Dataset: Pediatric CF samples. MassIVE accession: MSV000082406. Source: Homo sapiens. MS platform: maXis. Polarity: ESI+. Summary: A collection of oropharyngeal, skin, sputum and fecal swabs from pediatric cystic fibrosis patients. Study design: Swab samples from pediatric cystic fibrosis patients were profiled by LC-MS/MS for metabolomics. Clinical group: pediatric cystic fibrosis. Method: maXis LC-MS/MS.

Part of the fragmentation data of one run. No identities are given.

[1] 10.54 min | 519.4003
Very strong, 50-100%: 235.1282
Strong, 20-50%: 519.3986, 236.1309
Medium, 5-20%: 233.1112, 218.1212, 125.0960, 85.0589, 273.1614
Weak, 0-5%: 159.0766, 517.4739, 517.4126, 314.2532, 161.0918, 319.2604, 221.1279, 237.1327

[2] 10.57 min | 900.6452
Very strong, 50-100%: 900.6431, 175.1289, 898.1776
Strong, 20-50%: 215.1435, 233.1734, 157.1188, 505.3365, 897.6666, 737.4909, 117.0871, 621.4177, 302.2076, 898.6782, 186.1194, 244.1618, 563.3852, 137.1015, 679.4487, 159.1316, 101.0920
Medium, 5-20%: 680.4684, 561.3505

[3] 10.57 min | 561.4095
Very strong, 50-100%: 561.4100
Strong, 20-50%: 559.5163
Medium, 5-20%: 303.1946, 559.4006, 325.2018
Weak, 0-5%: 275.1209, 261.1023, 261.2477, 382.1787, 261.1421, 261.1648, 145.0978, 147.0348, 235.1256, 375.3174, 335.3028, 201.1603, 333.2836, 193.0787, 503.3596, 190.1723, 406.3097

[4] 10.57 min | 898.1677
Very strong, 50-100%: 175.1283, 233.1709, 291.2132
Strong, 20-50%: 679.4556, 262.1919, 157.1182, 244.1650, 898.1605, 407.3025, 505.3366, 115.0701, 186.1212, 117.0896, 795.5434, 389.2518, 737.4938, 215.1427, 563.3645, 99.0748, 848.6355, 894.7113, 465.3343

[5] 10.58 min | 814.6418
Very strong, 50-100%: 814.6490
Strong, 20-50%: 811.6154
Medium, 5-20%: 812.6078, 184.0735, 634.5643, 232.1295, 285.2682, 812.6985, 233.1706, 744.4919, 811.5379, 182.0153, 605.4890, 217.0812, 195.1353, 504.4187, 293.2062, 599.4120, 365.2666, 750.5286, 307.2987, 366.1335

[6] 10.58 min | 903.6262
Very strong, 50-100%: 903.6243, 900.6445, 900.1401, 901.6267
Strong, 20-50%: 901.1405, 233.1721, 302.2031, 244.1616, 679.4544, 621.4125, 273.1866, 175.1279, 447.2946, 186.1211, 737.5057, 899.6685, 563.3781
Medium, 5-20%: 291.2120, 117.0878, 206.1339, 215.1420, 235.1612

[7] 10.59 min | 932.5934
Very strong, 50-100%: 469.1007, 413.0352
Strong, 20-50%: 525.1588, 711.3630, 470.1012, 395.0151, 841.5066, 175.1266, 467.0760, 902.6196
Medium, 5-20%: 411.0133, 414.0434, 581.2268, 396.0258, 526.1904, 117.0884, 523.1378, 712.3449, 255.1536, 767.4294, 655.2968, 141.0486

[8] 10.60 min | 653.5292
Very strong, 50-100%: 337.1046, 653.5312
Strong, 20-50%: 338.1091
Medium, 5-20%: 651.5156, 401.2217, 373.2310, 357.2775, 651.0964
Weak, 0-5%: 317.2094, 255.2285, 151.1112, 197.2155, 261.1574, 339.1083, 95.0806, 452.2952, 141.0860, 133.0978, 241.1226, 197.1518, 183.0998, 337.2817

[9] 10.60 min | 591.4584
Very strong, 50-100%: 307.1865
Strong, 20-50%: 591.4637, 199.1645
Medium, 5-20%: 319.1874, 308.1908, 589.4399, 588.5560, 589.4000, 149.0547, 117.0898, 276.0855, 447.2852, 235.1298, 178.1237, 211.1264, 163.0773, 129.0658, 307.2986, 225.1781, 250.1682, 175.0979, 177.1072

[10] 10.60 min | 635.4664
Very strong, 50-100%: 283.2630, 199.1666
Strong, 20-50%: 617.4456, 618.4504, 337.1081, 211.0906, 633.4760
Medium, 5-20%: 227.1949, 284.2609, 633.5198, 329.1845, 633.4162, 229.0778, 632.4349, 614.3441, 260.1683, 200.1741, 172.1052, 632.5139, 350.1981, 263.1255, 261.1076

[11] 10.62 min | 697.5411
Very strong, 50-100%: 697.5444, 695.5239
Medium, 5-20%: 321.2418, 337.2702, 323.2509
Weak, 0-5%: 322.2451, 359.2242, 417.2189, 357.2791, 173.0759, 694.6102, 695.6849, 151.0687, 283.1581, 626.4213, 317.1632, 397.2698, 629.4598, 266.2863, 447.3406, 386.3170, 629.4126

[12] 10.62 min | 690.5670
Very strong, 50-100%: 357.2762
Strong, 20-50%: 299.2568
Medium, 5-20%: 358.2788, 625.4180, 403.2403, 281.2412, 300.2610, 687.5045, 339.2661, 283.2616, 265.2498, 133.0793, 275.1987, 377.3162, 322.2589, 688.4879, 143.1036, 117.0865
Weak, 0-5%: 189.1591, 688.5320, 163.1435, 233.0769

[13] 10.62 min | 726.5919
Very strong, 50-100%: 726.5962
Medium, 5-20%: 337.2662, 723.5627, 199.1669, 361.2657, 544.4949, 723.5084, 343.2186, 175.1456, 339.2862, 233.0757, 121.0944, 390.2718
Weak, 0-5%: 177.1165, 724.5742, 397.2923, 113.0589, 585.5193, 415.9274, 267.1511, 133.0837, 363.2054

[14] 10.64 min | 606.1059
Very strong, 50-100%: 603.4338, 604.4390
Strong, 20-50%: 175.1304, 447.2931, 324.2036, 505.3362
Medium, 5-20%: 563.3816, 389.2492, 313.2048, 117.0867, 380.2429, 365.1334, 448.2913, 215.1404, 157.1188, 356.1952, 387.2319, 291.2175, 483.3574, 115.0717, 322.2043, 325.2096

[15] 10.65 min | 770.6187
Very strong, 50-100%: 184.0703, 770.6206
Strong, 20-50%: 768.5998, 767.6002
Medium, 5-20%: 710.5161, 563.5328, 627.5286, 625.4217, 199.1661, 709.4979, 184.1262, 139.1098, 626.4159, 124.9958, 211.1277, 153.0522, 237.2308, 365.1202, 241.2094, 511.3545, 284.2547, 335.2102

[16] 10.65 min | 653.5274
Very strong, 50-100%: 337.1025, 653.5322
Strong, 20-50%: 338.1078
Medium, 5-20%: 651.5063, 361.2351, 411.3564, 317.2050, 401.2258, 339.1064, 344.2369, 651.5557, 650.4985, 263.2382, 373.2284
Weak, 0-5%: 357.2786, 399.2689, 121.0966, 205.1263, 269.1497, 211.0854, 247.1735, 275.1946

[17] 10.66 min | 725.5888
Very strong, 50-100%: 725.5887
Medium, 5-20%: 283.2591, 337.2716, 284.2637, 723.5379
Weak, 0-5%: 723.5768, 361.2737, 585.5250, 147.1157, 722.5154, 386.2404, 586.5287, 151.1048, 149.0925, 139.0716, 447.2928, 227.1308, 191.1732, 155.1746, 525.8657, 680.6497, 339.1886

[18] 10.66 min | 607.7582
Very strong, 50-100%: 175.1312, 447.2905, 563.3756, 117.0875, 115.0725, 505.3391, 389.2483, 604.4383
Strong, 20-50%: 605.4321, 291.2161, 605.4619, 233.1711, 331.2112, 605.5081, 390.2516, 215.1419, 255.1544, 467.3149, 380.2522, 448.2961, 322.2055, 445.2806

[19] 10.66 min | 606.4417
Very strong, 50-100%: 603.4403, 233.1735, 175.1295
Strong, 20-50%: 447.2947, 604.4513, 117.0890, 389.2491, 505.3346, 563.3778, 331.2074, 291.2058, 115.0684, 390.2563, 186.1194, 448.2956
Medium, 5-20%: 409.2677, 157.1199, 429.2801, 215.1394, 438.2855, 365.1391, 371.2325

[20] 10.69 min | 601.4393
Very strong, 50-100%: 317.1703
Strong, 20-50%: 601.4448
Medium, 5-20%: 318.1725, 315.1558, 319.1886, 324.2042, 267.1302, 599.4297, 365.1342, 505.3340, 309.2776
Weak, 0-5%: 598.4603, 175.1340, 117.0851, 147.1118, 447.2951, 293.2057, 133.0951, 356.1857, 563.3681, 255.1574, 325.2021

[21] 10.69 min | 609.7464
Very strong, 50-100%: 609.7490, 447.2920
Strong, 20-50%: 505.3319, 233.1745, 563.3713, 115.0695, 331.2051, 409.2605
Medium, 5-20%: 390.2621, 503.3186, 389.2712, 607.4639, 244.1667, 564.3818, 429.2798, 117.0913, 380.2473, 291.2158, 448.2919, 337.1069, 607.4231, 409.7665

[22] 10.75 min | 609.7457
Very strong, 50-100%: 609.7432
Strong, 20-50%: 389.2494, 447.2929, 505.3362, 233.1710, 563.3777, 186.1180
Medium, 5-20%: 175.1322, 331.2041, 429.2804, 607.4676, 371.2397, 506.3322, 496.3268, 380.2427, 409.2718, 439.2859, 564.3825, 409.7692, 291.2184, 438.2896, 313.1964

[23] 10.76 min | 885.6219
Very strong, 50-100%: 885.6192, 233.1707, 175.1293, 883.6438, 117.0866
Strong, 20-50%: 157.1198, 316.2041, 349.2538, 115.0707, 87.0386, 227.1967
Medium, 5-20%: 345.2331, 251.1767, 291.2165, 273.1878, 206.1379, 203.1227, 883.1457, 309.2224, 244.1601, 159.1319, 261.1693

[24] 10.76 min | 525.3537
Very strong, 50-100%: 525.3586
Medium, 5-20%: 121.0945, 523.4522, 224.1371, 523.4145, 403.3090, 85.0591, 104.9904, 243.0957, 160.1065
Weak, 0-5%: 216.1146, 167.0991, 493.4396, 133.0949, 177.1060, 241.1125, 273.1804

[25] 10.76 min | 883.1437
Very strong, 50-100%: 157.1175, 175.1287, 233.1743
Strong, 20-50%: 883.1471, 159.1319, 880.6106, 349.2538, 200.1147, 287.1816, 881.6152, 137.1003, 395.2574, 795.5511, 229.1395, 273.1809, 115.0697, 702.4954, 291.2253, 429.3416, 337.2265, 880.6833, 101.0905

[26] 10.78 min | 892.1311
Very strong, 50-100%: 175.1305, 117.0883, 889.6568, 115.0684, 233.1722
Strong, 20-50%: 291.2160, 888.1011, 215.1642, 888.5901, 159.1321, 349.2600, 505.3344, 889.5863, 244.1643, 309.2244, 407.2927, 157.1166, 99.0674, 328.7470, 563.3793, 679.4576, 270.7082

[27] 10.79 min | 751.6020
Very strong, 50-100%: 751.6030
Medium, 5-20%: 310.2774, 311.2863, 749.5446, 209.1147, 164.0049, 255.2258, 681.3602, 441.2415, 312.2977, 747.5660, 428.7928, 227.2047, 609.8655, 171.1095, 177.1107, 337.0967, 321.6926, 185.0769, 195.0974, 165.0919, 245.0582

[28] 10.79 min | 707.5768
Very strong, 50-100%: 707.5803, 365.1329
Strong, 20-50%: 184.0686, 366.1404, 311.2929, 705.5175
Medium, 5-20%: 705.5654, 312.3011, 704.4873, 309.2819, 145.0979, 310.2714, 241.1080, 421.3518, 429.2497, 203.0813, 572.4370, 175.1092, 191.1027, 706.0205, 133.0833
Weak, 0-5%: 255.2283

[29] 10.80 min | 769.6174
Very strong, 50-100%: 769.6124
Strong, 20-50%: 767.5979, 184.0707
Medium, 5-20%: 284.2635, 283.2614, 765.5567, 766.5724, 767.5194, 700.4753
Weak, 0-5%: 699.4810, 124.9954, 563.5350, 527.4008, 486.3026, 709.5251, 766.6674, 746.5190, 329.2573, 231.1724, 244.1226, 279.2456, 627.5234

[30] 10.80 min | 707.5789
Very strong, 50-100%: 707.5740, 365.1353
Strong, 20-50%: 311.2926
Medium, 5-20%: 705.5262, 366.1378, 309.2740, 184.0741, 704.5034, 367.1346, 312.2996, 151.1101, 367.3561, 179.1025, 355.1764, 127.1082, 705.9385, 273.1833, 84.0754, 315.2917, 149.1244, 216.9157, 307.1453

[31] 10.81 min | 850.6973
Very strong, 50-100%: 307.2616
Strong, 20-50%: 323.2547
Medium, 5-20%: 308.2669, 850.7001, 309.2798, 395.3092, 183.2079, 847.6418, 846.6255, 848.6031, 289.2521, 847.5918, 569.4540, 715.5101, 89.0577, 681.4904, 848.7078, 609.3990, 362.2246, 483.3672, 781.6010, 694.9051

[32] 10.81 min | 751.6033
Very strong, 50-100%: 751.6030
Strong, 20-50%: 311.2960
Medium, 5-20%: 361.2653, 749.5546, 310.2763, 748.5462, 184.0700, 705.4753, 227.1947, 309.2734, 749.6141, 307.2963, 163.0715, 303.1956, 608.5063, 198.9961, 110.0577, 435.3738, 223.1461, 133.0780, 171.1037, 467.4044

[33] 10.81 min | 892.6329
Very strong, 50-100%: 175.1299, 157.1189, 233.1733
Strong, 20-50%: 117.0868, 889.6423, 890.6581, 349.2578, 307.2638, 367.2646, 215.1616
Medium, 5-20%: 505.3228, 137.1054, 425.3098, 273.1799, 115.0700, 558.4317, 244.1625, 614.4454, 299.7295, 99.0742, 795.5490, 848.6238

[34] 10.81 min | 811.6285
Very strong, 50-100%: 811.6246, 184.0690
Strong, 20-50%: 283.2620, 809.5993, 499.3695
Medium, 5-20%: 337.0963, 809.5494, 744.5101, 308.2633, 500.3719, 652.5911, 747.5346, 195.1374, 153.0926, 634.5773, 501.3786, 218.2044, 183.2145, 222.1379, 318.1505, 746.4856, 284.2677

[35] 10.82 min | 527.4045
Very strong, 50-100%: 243.1334, 527.4039
Strong, 20-50%: 525.4093
Medium, 5-20%: 244.1354, 451.3692, 525.3534, 245.1340, 111.0759, 273.1421, 161.1302, 111.1155
Weak, 0-5%: 109.0958, 524.3120, 177.1092, 494.2751, 119.0776, 396.2549, 135.0761, 525.3055, 253.8734, 138.0916, 301.1093

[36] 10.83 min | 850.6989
Very strong, 50-100%: 307.2603
Strong, 20-50%: 850.6949, 308.2656
Medium, 5-20%: 309.2684, 847.6141, 848.6147, 117.0864, 177.1064, 323.2528, 609.7451, 315.2816, 848.6627, 633.4620, 284.2675, 553.4359, 848.5488, 175.1322, 263.2299, 159.1152, 214.1341, 439.3455, 593.3420

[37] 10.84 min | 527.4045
Very strong, 50-100%: 243.1333, 527.4026
Strong, 20-50%: 244.1361
Medium, 5-20%: 525.4078, 525.3563, 525.2809
Weak, 0-5%: 307.2560, 160.0798, 153.0910, 247.1311, 261.1462, 419.3142, 149.1305, 245.1385, 252.1243, 110.0979, 461.3695, 90.9680, 133.0874, 281.2863, 313.3509, 147.1166

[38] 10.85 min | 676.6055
Very strong, 50-100%: 283.2603
Strong, 20-50%: 365.1346
Medium, 5-20%: 337.1031, 284.2650
Weak, 0-5%: 307.2635, 673.5433, 366.1368, 674.5162, 673.4622, 311.2900

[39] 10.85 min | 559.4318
Very strong, 50-100%: 275.1601
Medium, 5-20%: 276.1623, 559.4346, 261.1437, 303.1894
Weak, 0-5%: 261.1098, 557.4572, 557.4077, 337.0994, 305.1937, 160.1239

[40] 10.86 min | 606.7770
Very strong, 50-100%: 447.2942, 233.1719, 563.3756, 603.4564
Strong, 20-50%: 319.1791, 604.4488, 291.2106, 117.0870, 175.1274, 365.1329, 157.1171, 115.0703, 389.2474, 505.3304, 313.1997, 409.2651, 331.2085, 506.3343, 176.1319, 371.2351, 380.2406
Medium, 5-20%: 467.3043

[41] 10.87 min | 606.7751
Very strong, 50-100%: 447.2921, 603.4590, 563.3723, 319.1884, 389.2462, 505.3311, 604.4587, 117.0882, 233.1728
Strong, 20-50%: 99.0762, 320.1847, 409.2707, 291.2107, 273.1985, 175.1294, 197.1116, 564.3831, 227.2020, 421.3513, 289.2006, 366.1357, 438.7897

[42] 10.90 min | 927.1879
Very strong, 50-100%: 175.1281, 233.1732, 291.2160, 157.1180, 927.1863, 117.0882
Strong, 20-50%: 925.6628, 737.4990, 215.1436, 407.3002, 273.1815, 616.4655, 115.0705, 251.1873, 299.7279
Medium, 5-20%: 621.4145, 924.6643, 679.4611, 227.1940, 289.1972, 302.2123, 408.2993

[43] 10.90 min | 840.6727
Very strong, 50-100%: 227.1973
Strong, 20-50%: 840.6715
Medium, 5-20%: 228.2007, 527.4070, 283.2671, 177.1103, 284.2606, 124.1208, 775.5402, 836.6000, 838.6032, 279.2413, 135.0888, 271.2286, 184.0746, 427.3473, 341.2952
Weak, 0-5%: 309.2745, 287.2518, 311.2828, 89.0482, 235.1589

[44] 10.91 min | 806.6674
Very strong, 50-100%: 307.2584
Strong, 20-50%: 283.2622, 308.2646, 803.5615, 323.2560, 184.0712
Medium, 5-20%: 803.6033, 309.2733, 802.6023, 149.1308, 245.2231, 183.2106, 804.5928, 289.2442, 477.3502, 803.2219, 802.8904, 503.3985, 117.0901, 625.5223, 157.0502, 590.4527

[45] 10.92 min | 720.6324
Very strong, 50-100%: 283.2604
Medium, 5-20%: 284.2656, 307.2601, 718.5995
Weak, 0-5%: 720.6279, 285.2640, 309.2735, 308.2606, 184.0701, 337.1013, 717.4849, 227.1958, 177.1087, 718.4998

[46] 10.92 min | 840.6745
Very strong, 50-100%: 227.1975
Strong, 20-50%: 840.6694
Medium, 5-20%: 283.2613, 228.1988, 527.3961, 664.6247, 836.6301, 233.1706, 837.6183
Weak, 0-5%: 838.5720, 134.1008, 501.3933, 359.2710, 272.2228, 221.1320, 381.2200, 663.4986, 731.4186, 135.0980, 365.1383, 209.1253, 521.3494

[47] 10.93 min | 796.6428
Very strong, 50-100%: 227.1979
Strong, 20-50%: 796.6503
Medium, 5-20%: 337.1016, 175.1275, 365.1303, 483.3771, 117.0864, 99.0779, 167.9784, 291.2157, 679.4599, 389.2485, 228.1992, 185.0763, 736.4916, 794.5905, 157.1156, 371.2439, 215.1438, 519.3660, 95.0818, 563.3873

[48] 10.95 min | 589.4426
Very strong, 50-100%: 305.1716
Strong, 20-50%: 589.4427
Medium, 5-20%: 306.1739, 283.2672, 587.4303, 303.1907, 586.4423
Weak, 0-5%: 453.3388, 446.3653, 149.1379, 385.3122, 445.3809, 199.1715, 337.1288, 462.3976, 177.0317, 282.1453, 158.9637, 183.0974, 303.1538, 307.1802, 431.3585

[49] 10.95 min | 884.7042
Very strong, 50-100%: 227.1972, 884.7054
Strong, 20-50%: 881.5697
Medium, 5-20%: 228.1980, 882.5651, 233.1723, 271.2244, 233.1196, 882.0628, 200.1161, 319.2046, 177.1073, 690.6494, 882.6812, 113.1292, 881.6398, 117.0886, 883.0674, 685.4703, 147.1049, 119.0841, 494.3026

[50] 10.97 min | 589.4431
Very strong, 50-100%: 305.1693
Strong, 20-50%: 589.4363, 306.1716
Medium, 5-20%: 587.4456, 587.5487, 217.1192, 283.2649, 99.0784, 199.1610, 333.1991, 130.0900, 367.1168, 217.1931, 82.0711, 586.4529, 107.0756, 279.1660, 241.1627, 356.2216
Weak, 0-5%: 163.1070, 443.3400, 131.0790

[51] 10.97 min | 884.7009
Very strong, 50-100%: 227.1980
Strong, 20-50%: 884.7123
Medium, 5-20%: 228.2054, 882.5995, 882.0773, 151.1053, 175.1257, 366.1412, 359.2761, 545.4122, 881.6479, 881.6046
Weak, 0-5%: 223.1509, 367.2581, 322.2330, 601.4540, 273.1841, 539.4059, 271.2567, 261.2122, 262.1986, 177.1115

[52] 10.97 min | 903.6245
Very strong, 50-100%: 903.6276
Strong, 20-50%: 900.6558, 900.1466, 679.4596, 117.0877, 621.4188, 901.6813, 447.2934, 175.1372, 309.2774
Medium, 5-20%: 901.6035, 901.1536, 738.5031, 233.1732, 331.2328, 186.1231, 244.1600, 101.0973, 899.6157, 900.5960, 157.1196, 840.0059

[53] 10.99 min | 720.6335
Very strong, 50-100%: 283.2607
Strong, 20-50%: 307.2601, 284.2649
Medium, 5-20%: 308.2615, 718.5982, 184.0739
Weak, 0-5%: 718.5315, 309.2746, 133.0849, 679.4760, 279.1619, 245.2291, 285.2665, 239.1529, 717.4735, 283.1724, 141.0986, 283.2212, 165.1577, 164.0067

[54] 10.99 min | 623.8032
Very strong, 50-100%: 447.2905, 117.0867, 621.4316, 505.3366, 389.2500, 563.3701, 233.1711, 175.1280
Strong, 20-50%: 157.1171, 291.2153, 186.1222, 445.2731, 115.0679, 621.5374, 331.2078, 367.2201, 503.3194, 206.1442, 380.2428, 409.2633, 195.1419, 448.2956

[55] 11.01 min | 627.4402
Very strong, 50-100%: 505.3286, 389.2506, 175.1302, 233.1705, 447.2923, 117.0857, 621.4145
Strong, 20-50%: 157.1190, 563.3730, 409.2660, 561.3594, 186.1202, 625.4918, 467.8124, 115.0711, 496.3270, 622.4198, 503.3177, 215.1496, 438.2846, 291.2189, 627.4473

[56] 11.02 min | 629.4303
Very strong, 50-100%: 283.2603, 629.4342
Strong, 20-50%: 447.2914, 505.3340, 233.1715, 621.4186, 389.2527, 627.4509, 563.3725, 175.1287
Medium, 5-20%: 380.2426, 325.1975, 467.3082, 215.1409, 622.4237, 564.3740, 117.0893, 506.3396, 313.2034, 445.2815, 409.7639, 322.1986

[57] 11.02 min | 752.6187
Very strong, 50-100%: 227.1982
Strong, 20-50%: 752.6085, 228.2020
Medium, 5-20%: 311.2872, 749.5667, 617.4537, 226.9501
Weak, 0-5%: 313.3040, 153.0907, 123.0793, 133.0853, 407.2390, 258.1476, 95.0833, 151.0696, 749.6097, 283.2574, 271.2658, 750.6639, 123.1115, 97.0975, 145.0990

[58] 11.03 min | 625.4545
Very strong, 50-100%: 447.2906, 175.1302, 563.3744, 233.1732, 389.2504, 505.3352, 621.4177
Strong, 20-50%: 117.0875, 291.2145, 186.1206, 313.1960, 157.1192, 438.2885, 623.5202, 273.1848, 331.2020, 445.2719, 380.2407
Medium, 5-20%: 622.4218, 115.0710, 409.2681, 255.1512

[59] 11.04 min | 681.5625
Very strong, 50-100%: 681.5623
Strong, 20-50%: 365.1342, 679.5447
Medium, 5-20%: 337.1023, 366.1385, 284.2634
Weak, 0-5%: 283.2603, 338.1044, 149.0929, 427.2085, 399.2075, 245.1467, 285.2719, 495.3953, 343.2176, 133.0962, 265.1010, 365.1861, 327.1830, 157.0994, 95.0772, 397.2537

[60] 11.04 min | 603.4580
Very strong, 50-100%: 319.1858
Strong, 20-50%: 603.4523
Medium, 5-20%: 320.1872, 365.1328, 317.1676
Weak, 0-5%: 601.4351, 321.1923, 601.4706, 227.1877
